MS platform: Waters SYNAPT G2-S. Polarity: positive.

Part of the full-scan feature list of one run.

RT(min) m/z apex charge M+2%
10.47 144.928 2.3e2 - -
10.53 524.360 3.5e3 - -
10.53 273.095 2.1e3 - -
10.53 236.167 8.7e2 - -
10.53 377.211 3.6e2 - -
10.53 153.114 3.6e2 - -
10.53 317.137 3.5e2 - -
10.58 261.131 1.2e3 - -
10.58 706.513 8.3e2 - -
10.58 455.335 3.9e2 - -
10.58 218.920 3.6e2 - -
10.58 829.727 3.1e2 - -
10.58 163.123 3.0e2 - -
10.58 703.549 2.7e2 - -
10.58 435.167 2.6e2 - -
10.58 375.250 2.5e2 - -
10.66 397.329 1.9e3 - -
10.66 149.024 1.7e3 - -
10.66 427.211 5.2e2 - -
10.66 786.826 4.5e2 - -
10.66 262.114 3.1e2 - -
10.72 325.272 6.8e2 - -
10.72 305.157 4.9e2 - -
10.72 709.327 4.1e2 - -
10.72 279.194 3.8e2 - -
10.72 167.118 3.6e2 - -
10.72 339.159 3.2e2 - -
10.72 637.250 2.7e2 - -
10.80 553.380 3.5e3 - -
10.80 351.100 1.6e3 - -
10.80 123.092 1.4e3 - -
10.80 326.379 9.1e2 - -
10.80 110.072 8.3e2 - -
10.80 719.523 7.3e2 - -
10.80 410.851 5.8e2 - -
10.80 172.113 3.8e2 - -
10.80 258.139 3.7e2 - -
10.86 125.083 2.3e3 - -
10.86 122.097 1.6e3 - -
10.86 335.126 1.5e3 - -
10.86 332.331 1.4e3 - -
10.86 135.004 7.0e2 - -
10.86 259.115 5.1e2 - -
10.86 682.795 5.0e2 - -
10.86 360.362 4.8e2 - -
10.86 612.182 3.8e2 - -
10.86 191.130 3.8e2 - -
10.86 692.840 3.0e2 - -
10.86 465.172 3.0e2 - -
10.94 261.110 1.6e3 - -
10.94 301.075 1.5e3 - -
10.94 187.094 6.4e2 - -
10.94 846.700 5.4e2 - -
10.94 702.864 5.4e2 - -
10.94 844.780 4.8e2 - -
10.94 134.072 4.5e2 - -
10.94 165.103 3.9e2 - -
10.94 347.131 3.6e2 - -
10.94 178.159 3.1e2 - -
10.94 677.437 2.7e2 - -
11.00 779.150 1.4e3 - -
11.00 718.836 8.9e2 - -
11.00 758.221 8.0e2 1 56
11.00 818.770 6.9e2 - -
11.00 167.081 5.9e2 - -
11.00 290.073 5.0e2 - -
11.00 294.939 4.8e2 - -
11.00 359.203 4.3e2 - -
11.00 241.178 4.0e2 - -
11.00 100.076 3.0e2 - -
11.00 395.243 2.7e2 - -
11.06 582.400 2.6e3 2 -
11.06 780.151 1.2e3 1 50
11.06 381.109 8.7e2 - -
11.06 650.848 8.4e2 - -
11.06 165.140 3.3e2 - -
11.06 138.092 3.3e2 - -
11.06 380.899 3.1e2 - -
11.06 556.859 2.9e2 - -
11.06 473.347 2.6e2 - -
11.14 245.100 1.3e3 - -
11.14 247.169 5.7e2 - -
11.14 401.142 5.1e2 - -
11.14 776.793 4.7e2 - -
11.14 329.229 4.2e2 - -
11.14 352.101 3.2e2 - -
11.14 377.179 2.9e2 - -
11.19 317.121 2.5e3 - -
11.19 201.074 1.3e3 - -
11.19 634.878 6.5e2 - -
11.19 691.488 5.7e2 - -
11.19 666.830 4.5e2 - -
11.19 227.127 4.2e2 - -
11.19 316.181 3.6e2 - -
11.19 792.774 3.2e2 - -
11.19 231.146 3.1e2 - -
11.19 299.184 2.7e2 - -
11.19 668.624 2.6e2 - -
11.27 233.079 1.1e3 - -
11.27 290.075 6.6e2 - -
11.27 598.834 6.5e2 - -
11.27 761.567 5.2e2 - -
11.27 292.073 3.6e2 - -
11.27 192.138 3.0e2 - -
11.27 329.209 2.4e2 - -
11.33 243.121 1.2e3 - -
11.33 301.162 1.0e3 - -
11.33 190.912 6.6e2 - -
11.33 153.068 5.2e2 - -
11.33 488.873 3.2e2 - -
11.33 190.108 2.7e2 - -
11.33 221.076 2.4e2 - -
11.41 611.423 2.6e3 2 -
11.41 271.188 1.1e3 - -
11.41 285.203 7.2e2 - -
11.41 174.083 7.1e2 - -
11.41 786.818 5.4e2 - -
11.41 708.809 5.0e2 - -
11.41 259.152 4.4e2 - -
11.41 259.114 4.3e2 - -
11.41 133.077 4.2e2 - -
11.41 724.778 4.0e2 - -
11.41 771.610 3.8e2 - -
11.41 445.168 3.5e2 - -
11.41 383.316 3.2e2 - -
11.41 388.391 2.9e2 - -
11.41 665.303 2.6e2 - -
11.41 808.744 2.3e2 - -
11.47 367.152 1.2e3 - -
11.47 138.103 1.2e3 - -
11.47 187.127 1.2e3 - -
11.47 733.539 8.3e2 - -
11.47 530.849 7.5e2 - -
11.47 151.124 5.4e2 - -
11.47 832.681 5.0e2 - -
11.47 631.113 3.1e2 - -
11.53 509.323 3.4e3 - -
11.53 285.132 7.7e2 - -
11.53 787.584 6.8e2 - -
11.53 455.315 5.5e2 - -
11.53 383.127 5.4e2 - -
11.53 634.871 4.7e2 - -
11.53 705.508 4.3e2 - -
11.53 307.189 3.5e2 - -
11.53 761.591 3.4e2 - -
11.53 624.846 3.0e2 - -
11.53 161.108 2.5e2 - -
11.61 213.146 1.2e3 - -
11.61 150.103 6.8e2 - -
11.61 802.796 6.5e2 - -
11.61 471.289 6.2e2 - -
11.61 139.124 5.1e2 - -
11.61 478.839 4.1e2 - -
11.61 189.053 3.9e2 - -
11.61 144.928 3.0e2 - -
11.66 361.147 1.4e3 - -
11.66 677.439 9.3e2 - -
11.66 640.436 6.7e2 - -
11.66 148.113 5.3e2 - -
11.66 677.483 3.8e2 - -
11.66 174.103 3.1e2 - -
11.66 557.097 2.8e2 - -
11.74 273.168 3.3e3 1 -
11.74 640.945 1.2e3 - -
11.74 638.469 7.0e2 - -
11.74 640.819 5.4e2 - -
11.74 430.393 5.3e2 - -
11.74 189.114 5.2e2 - -
11.74 845.698 5.1e2 - -
11.74 370.870 4.5e2 - -
11.74 252.874 4.0e2 - -
11.74 354.895 3.9e2 - -
11.74 178.160 3.2e2 - -
11.74 299.146 2.9e2 - -
11.74 612.175 2.9e2 - -
11.74 834.747 2.8e2 - -
11.74 339.157 2.7e2 - -
11.80 179.064 1.1e3 - -
11.80 162.103 8.4e2 - -
11.80 109.077 7.9e2 - -
11.80 273.132 4.4e2 - -
11.80 259.118 4.2e2 - -
11.80 333.098 3.7e2 - -
11.80 489.194 3.6e2 - -
11.80 286.953 3.6e2 - -
11.80 399.250 2.8e2 - -
11.80 309.206 2.6e2 - -
11.88 357.147 3.1e3 1 -
11.88 373.122 1.6e3 1 -
11.88 831.682 7.0e2 - -
11.88 224.030 6.7e2 - -
11.88 130.066 5.6e2 - -
11.88 389.094 5.6e2 - -
11.88 384.845 5.3e2 - -
11.88 150.128 5.3e2 - -
11.88 770.849 4.8e2 - -
11.88 724.774 4.8e2 - -
11.88 614.809 3.8e2 - -
11.88 844.780 3.0e2 - -
11.88 153.103 2.7e2 - -
